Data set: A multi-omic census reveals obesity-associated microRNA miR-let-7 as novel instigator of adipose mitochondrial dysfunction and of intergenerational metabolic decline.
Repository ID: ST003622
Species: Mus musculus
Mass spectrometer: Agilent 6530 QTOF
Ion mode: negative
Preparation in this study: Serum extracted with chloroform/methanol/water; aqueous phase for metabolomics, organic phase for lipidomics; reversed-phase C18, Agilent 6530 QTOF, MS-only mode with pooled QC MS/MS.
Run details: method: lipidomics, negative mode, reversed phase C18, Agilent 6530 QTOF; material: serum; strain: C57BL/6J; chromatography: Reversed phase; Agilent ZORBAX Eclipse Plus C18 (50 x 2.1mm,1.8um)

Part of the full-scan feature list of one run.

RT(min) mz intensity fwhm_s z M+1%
12.24 486.988 1.1e3 27 - -
12.25 529.013 1.8e3 7 - -
12.25 271.083 1.6e3 12 - -
12.25 203.030 1.8e3 27 - -
12.25 174.002 1.5e3 35 - -
12.25 895.007 1.4e3 57 - -
12.25 203.100 1.3e3 31 - -
12.25 274.963 1.3e3 29 - -
12.25 421.153 1.3e3 18 - -
12.25 478.987 1.3e3 4 - -
12.25 463.188 1.1e3 4 - -
12.26 423.125 1.5e3 17 - -
12.26 220.999 1.4e3 17 - -
12.26 859.011 1.3e3 45 - -
12.26 739.013 1.2e3 126 - -
12.26 711.017 1.2e3 20 - -
12.28 531.008 1.6e3 23 - -
12.28 449.010 1.5e3 12 - -
12.28 375.181 1.5e3 12 - -
12.28 353.207 1.3e3 17 - -
12.28 888.999 1.1e3 43 - -
12.29 253.034 2.1e3 7 - -
12.29 146.969 1.5e3 4 - -
12.29 403.117 1.2e3 11 - -
12.29 128.033 1.2e3 10 - -
12.30 101.019 1.7e3 3 - -
12.30 382.129 1.3e3 10 - -
12.30 297.081 1.3e3 12 - -
12.30 438.968 2.3e3 176 - -
12.30 217.120 2.1e3 4 - -
12.30 553.033 1.9e3 46 - -
12.30 814.995 1.2e3 43 - -
12.30 827.008 1.2e3 6 - -
12.32 309.173 1.6e3 35 - -
12.32 478.992 1.3e3 12 - -
12.32 169.059 1.2e3 13 - -
12.32 373.202 1.2e3 8 - -
12.32 702.027 1.1e3 49 - -
12.32 493.019 1.1e3 29 - -
12.33 307.028 2.3e3 17 - -
12.33 389.289 1.6e3 50 - -
12.34 949.008 1.6e3 72 - -
12.34 469.273 1.3e3 4 - -
12.34 212.099 1.1e3 4 - -
12.35 225.021 1.9e3 4 - -
12.35 221.002 1.6e3 3 - -
12.35 270.090 1.2e3 16 - -
12.35 447.020 2.9e3 33 - -
12.36 613.009 2.2e3 92 - -
12.36 155.027 1.9e3 6 - -
12.36 240.980 1.8e3 8 - -
12.36 400.146 1.8e3 40 - -
12.36 179.058 1.7e3 9 - -
12.36 489.289 1.2e3 24 - -
12.36 421.161 1.2e3 8 - -
12.38 276.992 2.6e3 29 - -
12.38 423.130 1.2e3 4 - -
12.39 265.145 1.9e3 3 - -
12.39 478.985 1.3e3 4 - -
12.39 285.031 1.1e3 11 - -
12.40 529.008 1.8e3 6 - -
12.40 212.097 1.1e3 5 - -
12.40 101.003 2.3e3 4 - -
12.40 642.995 1.8e3 226 - -
12.41 522.999 1.7e3 17 - -
12.42 611.004 1.7e3 3 - -
12.42 301.008 1.6e3 29 - -
12.42 179.061 1.3e3 8 - -
12.42 422.993 1.3e3 55 - -
12.42 340.119 1.1e3 4 - -
12.44 155.000 2.9e3 11 - -
12.44 102.932 1.2e3 8 - -
12.44 219.005 1.1e3 5 - -
12.45 401.129 1.3e3 21 - -
12.45 921.021 1.2e3 3 - -
12.45 769.002 1.5e3 48 - -
12.47 383.011 1.2e3 17 - -
12.47 303.001 1.2e3 16 - -
12.48 101.000 2.4e3 7 - -
12.48 663.033 1.7e3 33 - -
12.48 139.007 1.4e3 14 - -
12.48 1031.006 1.2e3 44 - -
12.49 551.219 1.8e3 10 - -
12.49 299.143 1.4e3 5 - -
12.49 859.003 1.2e3 6 - -
12.49 195.085 1.2e3 4 - -
12.49 857.002 1.2e3 19 - -
12.49 421.159 1.4e3 9 - -
12.49 1094.984 1.2e3 44 - -
12.49 337.229 1.2e3 21 - -
12.50 375.178 1.7e3 41 - -
12.50 374.994 1.6e3 19 - -
12.50 711.017 1.3e3 56 - -
12.50 233.030 1.1e3 12 - -
12.51 365.029 2.7e3 153 - -
12.51 469.203 2.3e3 28 - -
12.51 440.997 2.3e3 64 - -
12.51 464.135 1.4e3 26 - -
12.51 156.027 1.2e3 27 - -
12.52 635.033 1.9e3 84 - -
12.52 554.009 1.9e3 59 - -
12.52 212.097 1.4e3 6 - -
12.52 241.094 1.3e3 12 - -
12.52 146.972 1.2e3 5 - -
12.52 627.207 1.2e3 8 - -
12.53 358.996 2.2e3 64 - -
12.53 438.970 1.8e3 5 - -
12.53 202.030 1.2e3 21 - -
12.53 489.292 1.2e3 19 - -
12.54 478.989 1.5e3 11 - -
12.54 423.129 1.2e3 4 - -
12.54 297.080 1.1e3 7 - -
12.55 225.997 1.7e3 20 - -
12.55 896.993 1.2e3 82 - -
12.55 403.120 1.2e3 12 - -
12.55 456.025 1.1e3 40 - -
12.56 319.229 1.5e3 21 - -
12.56 195.081 1.2e3 5 - -
12.57 352.212 1.6e3 25 - -
12.57 197.963 1.6e3 124 - -
12.57 311.167 1.5e3 18 - -
12.57 233.034 1.1e3 6 - -
12.58 155.000 2.4e3 5 - -
12.58 375.182 1.2e3 3 - -
12.58 1101.004 1.1e3 36 - -
12.58 775.015 1.1e3 7 - -
12.58 203.103 1.1e3 5 - -
12.59 179.062 1.5e3 4 - -
12.59 138.020 1.2e3 14 - -
12.59 159.075 2.4e3 3 - -
12.59 100.998 2.0e3 4 - -
12.59 529.007 2.0e3 9 - -
12.59 271.085 1.7e3 9 - -
12.59 693.008 1.6e3 16 - -
12.59 382.132 1.3e3 26 - -
12.59 217.161 1.2e3 7 - -
12.60 390.005 2.5e3 8 - -
12.60 609.994 1.3e3 19 - -
12.60 102.933 1.2e3 26 - -
12.60 775.010 1.2e3 18 - -
12.60 1177.782 1.2e3 27 - -
12.60 169.061 1.1e3 12 - -
12.61 687.002 1.6e3 79 - -
12.62 374.998 1.3e3 3 - -
12.62 827.012 1.2e3 19 - -
12.63 311.170 1.3e3 7 - -
12.63 289.016 1.1e3 5 - -
12.64 248.960 2.7e3 41 - -
12.64 276.992 2.5e3 42 - -
12.64 423.123 1.4e3 14 - -
12.64 203.099 1.1e3 13 - -
12.64 512.351 1.1e3 22 - -
12.64 1003.036 1.1e3 5 - -
12.65 285.029 1.2e3 9 - -
12.65 212.099 1.1e3 6 - -
12.66 531.009 1.7e3 34 - -
12.66 221.000 1.4e3 16 - -
12.67 101.002 2.4e3 4 - -
12.67 611.002 1.8e3 5 - -
12.67 376.099 1.3e3 21 - -
12.67 301.011 1.3e3 5 - -
12.67 302.999 1.2e3 4 - -
12.67 799.033 1.2e3 10 - -
12.68 365.028 2.7e3 18 - -
12.68 179.059 1.6e3 40 - -
12.68 271.084 1.4e3 4 - -
12.68 352.209 1.4e3 4 - -
12.68 478.988 1.3e3 12 3 49
12.68 269.245 1.2e3 8 - -
12.68 160.057 1.2e3 12 - -
12.68 202.069 1.2e3 9 - -
12.69 793.013 1.2e3 11 - -
12.69 538.024 1.1e3 22 - -
12.69 241.097 1.1e3 5 - -
12.70 1037.019 2.4e3 111 - -
12.71 359.183 1.2e3 3 - -
12.72 319.230 1.5e3 20 - -
12.72 181.069 1.2e3 6 - -
12.72 421.153 1.2e3 8 - -
12.73 113.071 3.0e3 16 - -
12.73 447.022 3.0e3 4 1 30
12.73 522.999 1.8e3 14 3 50
12.73 297.083 1.2e3 9 - -
12.73 353.210 1.2e3 3 - -
12.73 947.019 1.2e3 46 - -
12.74 100.998 2.1e3 6 - -
12.74 139.005 1.3e3 24 - -
12.74 219.007 1.3e3 19 - -
12.74 212.099 1.3e3 8 - -
12.74 389.286 1.2e3 2 - -
12.74 202.033 1.2e3 2 - -
12.74 612.315 1.2e3 3 - -
12.75 775.010 1.3e3 9 - -
12.75 359.188 1.2e3 2 - -
12.75 415.308 1.1e3 9 - -
12.76 274.965 1.1e3 11 - -
12.77 142.116 1.3e3 4 - -
12.77 881.025 1.1e3 23 - -
12.78 520.968 2.2e3 87 - -
12.78 560.990 1.4e3 24 - -
12.78 363.137 1.2e3 18 - -
12.78 383.012 1.1e3 20 - -
12.78 155.000 2.8e3 63 - -
12.79 209.004 1.8e3 65 - -
12.80 238.999 1.4e3 9 - -
12.81 352.213 1.5e3 20 - -
12.81 692.000 1.1e3 27 - -
12.81 128.034 1.1e3 23 - -
12.82 469.202 2.6e3 11 - -
12.82 240.097 2.5e3 46 - -
12.82 220.998 1.2e3 7 - -
12.83 221.001 1.3e3 7 - -
12.83 225.994 2.2e3 22 - -
12.83 102.935 1.2e3 3 - -
12.83 1079.011 1.1e3 85 - -
12.84 198.038 1.2e3 8 - -
12.84 182.987 1.1e3 11 - -
12.85 551.217 2.1e3 14 - -
12.85 202.030 1.3e3 7 - -
12.85 382.128 1.3e3 4 - -
12.85 337.232 1.2e3 9 - -
12.85 241.089 1.1e3 4 - -
12.85 359.183 1.1e3 5 - -
12.86 581.037 2.2e3 93 - -
12.86 217.122 1.9e3 30 - -
12.87 100.997 2.2e3 9 - -
12.87 155.028 1.7e3 17 - -
12.87 693.004 1.6e3 5 - -
12.87 851.000 1.3e3 73 - -
12.88 745.026 1.5e3 42 - -
12.88 270.092 1.1e3 17 - -
12.88 219.004 1.1e3 7 - -
12.89 101.017 1.7e3 4 - -
12.89 299.144 1.3e3 6 - -
12.89 367.025 1.1e3 11 - -
12.90 958.980 1.2e3 25 - -
12.90 289.012 1.1e3 4 - -
12.90 1125.035 1.1e3 6 - -
12.91 611.005 2.1e3 3 - -
12.91 225.023 2.0e3 44 - -
12.91 307.997 2.0e3 4 - -
12.91 209.007 1.4e3 6 - -
12.91 212.098 1.1e3 2 - -
12.92 1125.047 1.5e3 37 - -
12.92 301.008 1.5e3 34 - -
12.92 99.006 1.4e3 5 - -
12.92 169.063 1.2e3 4 - -
12.92 997.010 1.2e3 96 - -
12.92 478.989 1.1e3 22 - -
12.93 447.018 3.0e3 13 - -
12.93 101.001 2.3e3 13 - -
12.93 276.994 2.2e3 7 - -
12.93 382.133 1.5e3 55 - -
12.93 373.202 1.3e3 30 - -
12.93 202.035 1.2e3 2 - -
12.93 978.991 1.2e3 99 - -
12.94 311.166 1.8e3 39 - -
12.94 895.007 1.3e3 11 - -
12.94 181.070 1.2e3 11 - -
12.94 179.056 1.2e3 6 - -
12.95 270.088 1.3e3 7 - -
12.95 139.008 1.3e3 19 - -
12.96 962.041 1.2e3 9 - -
12.96 977.015 1.1e3 16 - -
12.96 568.990 1.1e3 5 - -
12.97 547.017 1.3e3 84 - -
12.97 947.021 1.3e3 15 - -
12.97 401.126 1.2e3 4 - -
12.97 220.998 1.1e3 4 - -
12.98 374.998 1.3e3 13 - -
12.98 422.994 1.2e3 6 - -
12.98 417.036 3.1e3 166 - -
12.98 611.009 2.2e3 10 - -
12.98 487.303 1.8e3 72 - -
12.98 1080.984 1.2e3 138 - -
12.98 857.000 1.2e3 19 - -
12.99 486.991 1.2e3 18 - -
12.99 676.984 1.1e3 7 - -
13.00 693.002 1.9e3 8 - -
13.00 520.906 1.2e3 6 - -
13.00 512.352 1.2e3 15 - -
13.01 806.996 1.9e3 184 - -
13.01 449.021 1.3e3 9 - -
13.01 423.125 1.2e3 20 - -
13.01 435.169 1.1e3 14 - -
13.02 482.150 1.3e3 23 - -
13.02 551.283 1.2e3 4 - -
13.02 195.083 1.2e3 11 - -
13.02 421.154 1.2e3 19 - -
13.03 283.031 3.2e3 27 1 26
13.03 529.004 2.1e3 4 - -
13.03 192.958 1.1e3 18 - -
13.03 159.076 2.5e3 4 - -
13.03 365.026 2.5e3 13 - -
13.03 239.000 1.3e3 31 - -
13.03 337.231 1.2e3 22 - -
13.04 483.133 1.2e3 24 - -
13.04 401.130 1.1e3 7 - -
13.04 445.989 1.1e3 14 - -
13.05 352.211 1.6e3 6 - -
13.05 174.002 1.5e3 55 - -
13.05 241.093 1.4e3 19 - -
13.06 100.997 2.2e3 2 - -
13.07 203.031 1.9e3 56 - -
13.07 225.997 1.7e3 4 - -
13.07 169.061 1.4e3 8 - -
13.07 221.003 1.3e3 10 - -
13.07 367.030 1.2e3 2 - -
13.07 766.982 1.9e3 105 - -
13.07 101.018 1.9e3 3 - -
13.08 464.139 1.5e3 3 - -
13.08 212.099 1.3e3 21 - -
13.08 814.999 1.2e3 7 - -
13.09 202.031 1.2e3 13 - -
13.09 486.986 1.1e3 2 - -
13.11 376.099 1.1e3 15 - -
13.12 529.010 2.0e3 8 - -
13.12 464.134 1.9e3 15 - -
13.12 203.102 1.4e3 21 - -
13.13 531.006 1.5e3 3 - -
13.13 301.005 1.4e3 4 - -
13.13 142.119 1.2e3 5 - -
13.14 447.015 3.1e3 8 - -
13.14 609.995 1.4e3 35 - -
13.14 449.017 1.4e3 9 - -
13.15 284.267 1.1e3 32 - -
13.15 523.331 1.1e3 28 - -
13.16 101.001 2.2e3 6 - -
13.16 551.219 2.1e3 5 - -
13.16 489.296 1.1e3 5 - -
13.17 422.991 1.2e3 11 - -
13.17 527.994 1.1e3 37 - -
13.17 200.973 1.1e3 7 - -
13.17 169.060 1.1e3 4 - -
13.17 155.028 1.9e3 21 - -
13.19 695.013 1.6e3 15 - -
13.19 792.860 1.4e3 20 - -
13.19 261.134 1.2e3 7 - -
13.19 303.002 1.1e3 29 - -
13.20 233.030 1.6e3 33 - -
13.20 777.014 1.5e3 30 - -
13.22 100.996 2.2e3 4 - -
13.22 146.969 1.7e3 53 - -
13.22 270.093 1.1e3 6 - -
13.22 446.983 2.8e3 3 - -
13.22 624.977 1.1e3 29 - -
13.23 469.201 2.8e3 21 - -
13.23 487.305 1.8e3 40 - -
13.23 309.172 1.4e3 21 - -
13.23 859.014 1.3e3 98 - -
13.23 179.057 1.2e3 5 - -
13.23 195.082 1.2e3 20 - -
13.23 270.090 1.2e3 13 - -
13.23 374.991 1.2e3 6 - -
13.23 808.971 1.1e3 5 - -
13.24 341.110 1.8e3 6 - -
13.24 921.029 1.6e3 55 - -
13.24 134.048 1.5e3 9 - -
13.24 449.024 1.2e3 4 - -
13.24 547.017 1.2e3 26 - -
13.24 198.042 1.1e3 6 - -
13.26 203.100 1.3e3 12 - -
13.26 150.999 1.1e3 17 - -
13.27 101.001 2.7e3 9 - -
13.27 528.982 2.2e3 7 - -
13.27 146.972 1.3e3 10 - -
13.27 384.175 1.3e3 27 - -
13.27 301.009 1.2e3 5 - -
13.27 170.007 1.2e3 14 - -
13.28 159.076 2.8e3 10 - -
13.28 219.007 1.1e3 3 - -
13.29 221.001 1.3e3 17 - -
13.29 373.202 1.2e3 12 - -
13.29 620.028 1.1e3 94 - -
13.30 531.009 1.5e3 10 - -
13.30 612.312 1.5e3 42 - -
13.30 359.185 1.3e3 39 - -
13.31 352.212 1.7e3 18 - -
13.32 956.983 2.4e3 159 - -
13.32 374.996 1.2e3 8 - -
13.32 198.042 1.2e3 8 - -
13.32 997.019 1.2e3 4 - -
13.33 341.108 1.8e3 59 - -
13.33 468.304 1.1e3 30 - -
13.33 401.128 1.1e3 15 - -
13.34 311.169 1.6e3 5 - -
13.35 551.219 2.2e3 9 - -
13.35 375.177 1.7e3 39 - -
13.35 857.009 1.4e3 20 - -
13.35 449.018 1.3e3 4 - -
13.35 404.991 1.2e3 48 - -
13.36 538.025 1.2e3 27 - -
13.36 146.971 1.2e3 3 - -
13.37 225.021 2.3e3 4 - -
13.37 363.985 1.2e3 13 - -
13.38 311.165 1.9e3 9 - -
13.38 745.032 1.7e3 32 - -
13.38 325.182 1.5e3 37 - -
13.38 363.250 1.1e3 44 - -
13.40 365.027 2.5e3 28 - -
